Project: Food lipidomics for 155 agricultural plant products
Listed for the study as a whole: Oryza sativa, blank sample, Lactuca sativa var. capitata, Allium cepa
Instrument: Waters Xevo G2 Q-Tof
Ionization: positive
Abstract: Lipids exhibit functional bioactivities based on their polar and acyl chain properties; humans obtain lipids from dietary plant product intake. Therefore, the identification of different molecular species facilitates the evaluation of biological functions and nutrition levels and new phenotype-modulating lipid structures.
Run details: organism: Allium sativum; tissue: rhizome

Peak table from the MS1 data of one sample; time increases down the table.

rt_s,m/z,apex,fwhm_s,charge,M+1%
31,194.996,2.9e2,1,-,-
32,267.000,6.2e2,2,-,-
32,251.022,5.6e2,2,-,-
32,342.925,4.5e2,2,-,-
32,296.949,2.8e2,3,-,-
32,149.026,3.8e2,3,-,-
33,190.960,7.6e2,6,-,-
33,397.041,3.1e2,2,-,-
33,191.004,2.9e2,5,-,-
33,170.130,5.8e2,4,-,-
33,357.015,5.4e2,3,-,-
33,104.986,2.3e2,3,-,-
34,149.023,3.2e2,2,-,-
34,342.930,4.5e2,2,-,-
35,188.955,6.9e2,2,-,-
35,173.158,3.7e2,1,-,-
35,113.041,5.0e2,1,-,-
35,147.010,2.9e2,1,-,-
35,149.932,6.1e2,5,-,-
35,176.986,5.4e2,3,-,-
35,182.985,4.7e2,1,-,-
35,267.004,4.0e2,1,-,-
36,155.976,4.9e2,11,-,-
36,323.020,3.1e2,2,-,-
36,225.195,2.8e2,1,-,-
36,307.034,5.2e2,6,-,-
37,155.980,5.6e2,3,-,-
37,182.992,3.5e2,3,-,-
37,199.004,2.7e2,3,-,-
37,161.014,4.2e2,2,-,-
37,142.996,3.6e2,2,-,-
37,163.024,3.0e2,2,-,-
37,129.042,2.3e2,2,-,-
37,173.162,2.6e2,2,-,-
37,414.928,2.5e2,2,-,-
37,171.150,6.6e2,7,-,-
37,147.934,6.6e2,2,-,-
37,183.033,4.5e2,2,-,-
37,195.005,4.2e2,1,-,-
38,190.948,2.6e2,2,-,-
38,170.131,3.5e2,2,-,-
38,169.133,3.0e2,1,-,-
38,152.064,2.5e2,2,-,-
38,144.983,4.6e2,2,-,-
39,197.000,7.3e2,3,-,-
39,225.197,4.6e2,2,-,-
39,190.955,4.4e2,3,-,-
39,102.969,3.6e2,1,-,-
39,139.051,2.5e2,2,-,-
39,183.030,5.6e2,3,1,22
39,176.983,3.5e2,2,-,-
39,147.005,3.0e2,1,-,-
40,182.983,7.1e2,3,-,-
40,235.026,3.9e2,2,-,-
40,171.144,4.6e2,2,-,-
40,288.285,2.9e2,2,-,-
40,307.029,3.8e2,4,-,-
40,412.926,3.8e2,6,-,-
41,391.278,3.7e2,1,-,-
41,111.027,6.0e2,5,-,-
41,146.982,2.3e2,3,-,-
41,113.046,4.7e2,1,-,-
41,144.980,4.7e2,1,-,-
41,151.121,3.7e2,2,-,-
41,179.005,7.3e2,5,-,-
41,288.288,3.0e2,1,-,-
42,414.931,3.5e2,3,-,-
42,152.063,2.4e2,5,-,-
42,197.005,7.0e2,2,-,-
42,219.014,5.5e2,5,-,-
42,155.972,3.8e2,4,-,-
42,151.060,5.2e2,4,-,-
42,199.172,2.5e2,5,-,-
43,142.999,7.0e2,7,-,-
43,188.959,6.0e2,14,-,-
43,218.026,5.4e2,2,-,-
43,183.030,4.8e2,2,-,-
43,179.001,4.2e2,2,-,-
43,366.114,3.9e2,1,-,-
43,111.030,4.1e2,1,-,-
43,161.007,6.4e2,3,-,-
43,136.957,3.7e2,1,-,-
44,194.119,2.5e2,3,-,-
44,151.056,4.9e2,2,-,-
44,272.256,4.6e2,2,-,-
44,182.989,3.3e2,2,-,-
44,415.209,2.7e2,2,-,-
45,219.020,2.3e2,2,-,-
45,368.948,2.9e2,2,-,-
45,147.930,8.3e2,1,-,-
45,288.291,6.4e2,4,-,-
45,170.129,4.9e2,7,-,-
45,279.097,3.8e2,1,-,-
45,415.220,2.6e2,2,-,-
46,182.986,3.3e2,1,-,-
46,244.266,3.0e2,2,-,-
46,388.967,4.2e2,2,-,-
46,171.156,3.9e2,4,-,-
46,179.008,3.2e2,3,-,-
46,197.002,9.1e2,9,-,-
47,267.000,7.3e2,1,-,-
47,143.003,8.3e2,2,-,-
47,307.029,7.8e2,2,-,-
48,161.010,9.2e2,7,-,-
48,151.059,2.5e2,5,-,-
48,370.948,2.3e2,3,-,-
48,113.044,5.9e2,3,-,-
48,190.956,4.6e2,1,-,-
48,341.019,4.4e2,3,-,-
48,391.277,3.4e2,2,-,-
48,149.932,8.4e2,10,-,-
48,171.149,7.6e2,8,-,-
48,144.987,4.1e2,3,-,-
49,288.291,9.1e2,3,-,-
49,167.035,3.1e2,2,-,-
49,268.195,3.7e2,2,-,-
49,289.290,2.6e2,2,-,-
49,143.000,7.6e2,2,1,12
49,343.010,3.1e2,3,-,-
50,177.995,3.8e2,1,-,-
50,343.016,2.6e2,2,-,-
50,131.000,3.5e2,3,-,-
50,201.048,2.4e2,2,-,-
50,341.021,3.8e2,3,-,-
50,267.191,3.6e2,4,-,-
50,170.133,2.6e2,2,-,-
51,142.996,3.6e2,2,-,-
51,155.975,5.1e2,5,-,-
51,307.033,9.2e2,6,-,-
51,235.028,6.5e2,3,-,-
51,188.960,6.2e2,7,-,-
51,169.133,4.1e2,2,-,-
51,155.979,3.8e2,4,-,-
51,268.190,3.3e2,1,-,-
52,143.002,6.9e2,2,-,-
52,219.035,6.3e2,2,-,-
52,182.988,3.8e2,5,-,-
52,178.987,3.1e2,3,-,-
52,183.035,2.5e2,2,-,-
52,307.039,6.9e2,3,-,-
52,267.004,6.3e2,4,-,-
52,217.021,4.6e2,1,-,-
53,341.017,4.5e2,2,-,-
53,171.153,5.9e2,3,-,-
53,170.131,4.9e2,3,-,-
53,188.962,4.3e2,3,-,-
54,129.100,3.6e2,1,-,-
54,149.935,7.8e2,9,-,-
54,199.000,2.9e2,2,-,-
54,144.983,3.1e2,8,-,-
54,169.138,2.3e2,4,-,-
55,171.139,6.3e2,1,-,-
55,288.290,5.6e2,3,1,18
55,169.135,2.4e2,2,-,-
55,182.986,4.6e2,4,-,-
55,213.185,3.1e2,1,-,-
56,219.036,3.5e2,3,-,-
56,155.979,3.4e2,1,-,-
56,188.958,6.1e2,6,-,-
56,177.056,2.3e2,2,-,-
57,170.135,4.1e2,3,-,-
57,219.033,4.6e2,6,-,-
57,277.187,3.2e2,2,-,-
58,155.976,4.2e2,3,-,-
58,145.014,4.5e2,1,-,-
58,217.022,3.1e2,1,-,-
58,277.172,2.3e2,2,-,-
58,149.932,7.5e2,5,-,-
58,128.109,2.3e2,2,-,-
58,190.959,7.4e2,14,-,-
58,103.955,2.7e2,2,-,-
59,190.963,6.2e2,3,-,-
59,152.077,3.3e2,3,-,-
59,304.292,2.3e2,1,-,-
59,307.026,3.9e2,2,-,-
60,233.018,8.7e2,2,-,-
60,171.151,7.7e2,4,-,-
60,144.985,3.7e2,7,-,-
60,222.127,2.7e2,2,-,-
60,215.028,2.3e2,4,-,-
60,203.114,3.8e2,1,-,-
60,138.074,2.4e2,2,-,-
61,295.199,3.1e2,2,-,-
61,197.001,6.7e2,6,-,-
61,149.024,2.7e2,1,-,-
61,207.164,2.5e2,2,-,-
61,141.962,3.8e2,2,-,-
61,155.108,2.4e2,1,-,-
62,294.210,8.1e2,2,1,31
62,203.106,3.6e2,2,-,-
63,217.019,6.9e2,5,-,-
63,277.179,6.8e2,2,-,-
63,197.004,6.3e2,3,-,-
63,289.022,7.2e2,1,-,-
63,145.015,5.0e2,4,-,-
63,330.944,3.0e2,1,-,-
63,185.047,3.0e2,2,-,-
63,222.117,2.9e2,2,-,-
63,391.290,2.4e2,2,-,-
63,376.926,4.6e2,1,-,-
63,199.171,3.5e2,5,-,-
63,146.979,2.6e2,2,-,-
64,188.964,5.1e2,2,-,-
64,374.913,4.9e2,3,-,-
64,147.935,6.1e2,5,-,-
64,376.909,4.8e2,6,-,-
64,267.001,5.1e2,4,-,-
64,155.978,4.8e2,3,-,-
64,128.110,2.4e2,1,-,-
65,177.995,4.6e2,2,-,-
65,182.988,4.0e2,6,-,-
65,215.025,2.6e2,2,-,-
66,206.153,3.1e2,3,-,-
66,217.022,2.3e2,2,-,-
66,197.002,5.2e2,3,-,-
66,374.912,3.0e2,3,-,-
67,190.957,7.6e2,5,-,-
67,149.933,6.9e2,2,-,-
68,316.313,3.7e2,2,-,-
68,155.975,6.0e2,1,-,-
68,196.996,3.8e2,2,-,-
68,171.150,8.9e2,9,-,-
68,182.980,5.8e2,2,-,-
68,113.039,3.4e2,3,-,-
68,169.135,2.3e2,2,-,-
68,183.149,2.3e2,2,-,-
69,267.007,2.3e2,3,-,-
69,128.109,2.3e2,2,-,-
69,207.162,2.8e2,2,-,-
70,196.997,5.6e2,2,-,-
70,182.987,2.7e2,1,-,-
70,142.999,3.2e2,2,-,-
71,149.931,7.6e2,4,-,-
71,170.131,6.0e2,4,-,-
72,301.218,2.4e2,2,-,-
72,227.197,2.7e2,4,-,-
73,144.982,4.5e2,2,-,-
73,171.156,3.4e2,1,1,22
73,169.134,3.0e2,3,-,-
74,414.934,2.5e2,3,-,-
75,170.126,5.0e2,5,-,-
75,190.956,7.2e2,3,-,-
75,145.012,4.7e2,2,-,-
75,182.985,3.8e2,6,-,-
75,149.931,8.1e2,12,-,-
76,169.137,2.9e2,4,-,-
76,188.958,7.9e2,22,-,-
76,199.172,4.7e2,2,-,-
77,251.128,3.1e2,2,-,-
77,150.029,3.0e2,2,-,-
77,209.082,8.5e2,3,-,-
77,205.087,7.9e2,4,-,-
77,191.070,5.4e2,2,1,16
77,237.117,2.3e2,2,-,-
78,316.285,8.4e2,3,-,-
78,307.027,2.3e2,1,-,-
78,265.143,9.3e2,5,-,-
78,200.202,3.0e2,2,-,-
78,199.168,3.4e2,2,-,-
78,191.068,3.9e2,3,-,-
78,169.131,3.3e2,2,-,-
79,167.037,4.3e2,2,-,-
79,155.976,3.5e2,7,-,-
79,150.026,4.4e2,3,-,-
80,251.138,3.0e2,2,-,-
81,167.032,3.0e2,4,-,-
81,207.164,2.9e2,2,-,-
81,279.096,2.5e2,2,-,-
81,265.139,7.5e2,3,-,-
81,518.321,3.9e2,2,-,-
81,144.983,2.5e2,4,-,-
82,227.199,3.5e2,2,-,-
82,182.987,2.8e2,3,-,-
82,316.319,6.5e2,3,-,-
82,217.021,3.7e2,3,-,-
82,147.929,6.2e2,2,-,-
83,149.934,7.4e2,2,-,-
83,217.016,3.1e2,4,-,-
83,169.133,3.0e2,6,-,-
83,199.176,2.3e2,2,-,-
84,147.932,9.3e2,4,-,-
84,213.178,2.7e2,2,-,-
84,197.001,6.6e2,9,-,-
84,316.324,5.3e2,2,-,-
84,139.115,2.8e2,1,-,-
85,518.327,9.1e2,3,-,-
85,215.018,2.9e2,1,-,-
85,207.158,2.7e2,2,-,-
85,219.168,5.7e2,3,-,-
86,144.983,2.9e2,1,-,-
86,129.100,4.4e2,2,-,-
86,182.984,4.0e2,2,-,-
86,301.210,3.8e2,2,-,-
87,301.219,5.3e2,3,-,-
88,171.149,8.9e2,8,-,-
88,207.155,3.2e2,2,-,-
88,316.286,2.7e2,3,-,-
88,171.135,4.2e2,2,-,-
88,391.286,2.5e2,7,-,-
89,213.186,2.4e2,5,-,-
90,188.956,4.9e2,2,-,-
90,114.091,2.6e2,2,-,-
90,128.105,2.9e2,4,-,-
91,188.960,6.9e2,6,-,-
91,279.161,2.8e2,2,-,-
91,182.988,2.6e2,2,-,-
91,155.975,3.3e2,3,-,-
91,144.982,4.0e2,1,-,-
91,413.017,3.3e2,2,-,-
92,149.021,3.7e2,2,-,-
92,182.984,3.3e2,3,-,-
93,149.931,9.1e2,8,-,-
93,156.138,4.8e2,1,-,-
93,149.025,4.0e2,3,-,-
93,185.156,2.3e2,1,-,-
94,199.167,6.3e2,3,-,-
94,279.148,4.6e2,1,-,-
94,198.160,3.2e2,4,-,-
94,301.216,3.7e2,5,-,-
94,182.988,2.6e2,5,-,-
95,251.191,3.1e2,2,-,-
95,188.957,8.3e2,3,-,-
95,155.980,4.2e2,2,-,-
95,183.146,3.8e2,2,-,-
95,169.132,3.3e2,5,-,-
96,522.338,4.7e2,3,-,-
96,144.982,2.9e2,3,-,-
96,149.023,2.7e2,3,-,-
97,190.959,8.1e2,7,-,-
97,182.981,3.7e2,1,-,-
98,323.015,2.3e2,2,-,-
98,128.108,3.1e2,2,-,-
99,479.294,3.7e2,3,-,-
99,169.135,3.4e2,1,-,-
99,413.015,2.9e2,2,-,-
99,199.162,2.6e2,2,-,-
99,190.954,6.3e2,2,-,-
100,155.976,2.4e2,4,-,-
100,170.125,5.9e2,1,-,-
100,128.107,2.7e2,2,-,-
100,207.153,2.8e2,2,-,-
101,342.292,3.3e2,2,-,-
101,169.132,3.1e2,3,-,-
102,272.258,6.6e2,3,-,-
102,342.306,4.9e2,3,-,-
102,199.167,5.2e2,2,-,-
102,149.936,2.8e2,3,-,-
103,251.181,3.3e2,3,-,-
103,478.301,8.3e2,3,-,-
103,183.144,2.3e2,4,-,-
103,170.129,5.7e2,2,-,-
103,183.138,4.5e2,2,-,-
104,479.304,4.8e2,4,-,-
104,155.978,3.0e2,3,-,-
104,149.025,3.0e2,4,-,-
104,228.199,4.7e2,3,-,-
104,479.290,3.9e2,3,-,-
104,190.958,6.0e2,2,-,-
105,522.350,5.1e2,1,-,-
105,182.985,4.1e2,3,-,-
105,217.018,2.9e2,5,-,-
105,188.958,6.1e2,4,-,-
105,199.169,3.7e2,2,-,-
105,111.093,2.6e2,2,-,-
105,255.229,2.5e2,1,-,-
105,538.354,6.4e2,2,-,-
106,171.151,7.0e2,2,-,-
106,149.932,7.0e2,4,-,-
106,217.109,2.8e2,2,-,-
106,190.958,7.9e2,4,-,-
106,151.124,2.9e2,3,-,-
106,547.350,5.0e2,1,-,-
107,301.218,3.7e2,1,-,-
107,574.372,3.7e2,2,-,-
107,560.355,3.4e2,4,-,-
107,391.282,2.6e2,2,-,-
108,574.350,3.0e2,2,1,34
108,430.903,2.6e2,4,-,-
108,149.022,4.1e2,4,-,-
108,155.975,5.2e2,4,-,-
108,620.417,4.6e2,3,-,-
108,399.366,2.6e2,3,-,-
109,513.417,5.2e2,2,-,-
109,512.417,2.7e2,2,-,-
110,518.322,6.4e2,2,-,-
110,182.985,2.8e2,4,-,-
110,169.133,4.7e2,1,-,-
110,603.401,2.3e2,4,-,-
111,197.001,5.3e2,12,-,-
111,170.133,3.7e2,3,-,-
111,228.234,4.9e2,4,-,-
111,158.156,2.5e2,5,-,-
111,488.285,8.8e2,3,-,-
111,301.207,3.8e2,2,-,-
112,190.958,6.1e2,7,-,-
112,518.352,3.4e2,2,-,-
112,183.147,4.8e2,2,-,-
112,199.171,4.5e2,4,-,-
112,488.300,2.4e2,1,-,-
112,171.154,6.1e2,3,-,-
